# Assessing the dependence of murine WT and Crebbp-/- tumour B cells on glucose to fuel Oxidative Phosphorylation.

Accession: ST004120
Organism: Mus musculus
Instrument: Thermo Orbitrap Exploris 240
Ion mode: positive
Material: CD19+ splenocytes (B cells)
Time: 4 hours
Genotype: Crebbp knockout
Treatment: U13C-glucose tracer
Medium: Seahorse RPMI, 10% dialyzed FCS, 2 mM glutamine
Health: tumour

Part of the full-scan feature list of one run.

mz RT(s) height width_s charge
405.191 110 6.9e4 12 -
372.319 110 6.9e4 57 -
84.081 110 6.7e4 28 -
148.095 110 5.5e4 6 -
339.621 111 5.1e5 25 -
445.667 111 2.3e5 16 -
405.173 111 2.1e5 16 -
511.378 111 9.1e4 16 -
212.077 111 8.4e4 18 -
547.700 111 8.3e4 11 2
446.664 111 6.6e4 9 -
463.136 111 5.6e4 5 -
170.092 111 5.5e4 24 -
657.256 112 5.2e5 19 -
146.081 112 9.2e4 32 -
166.975 112 8.9e4 32 -
467.147 112 8.3e4 32 -
456.156 112 7.7e4 18 -
110.060 113 1.1e5 23 -
114.066 113 7.3e4 44 -
146.980 113 7.0e4 14 -
143.082 113 6.1e4 16 -
144.066 113 4.7e4 33 -
235.077 114 5.4e4 17 -
725.557 114 5.0e4 8 -
154.044 114 4.8e4 7 -
192.138 115 8.8e5 16 -
181.026 115 3.4e5 21 -
371.316 115 2.5e5 64 -
236.081 115 8.6e4 19 -
234.085 115 6.6e4 6 -
790.622 115 5.0e4 13 -
174.076 115 4.9e4 10 -
548.301 115 4.7e4 6 -
326.378 116 2.6e5 17 1
518.322 116 8.4e4 5 -
776.559 116 5.9e4 19 -
392.288 116 5.6e4 38 -
125.071 116 4.9e4 17 -
98.071 117 1.8e5 5 -
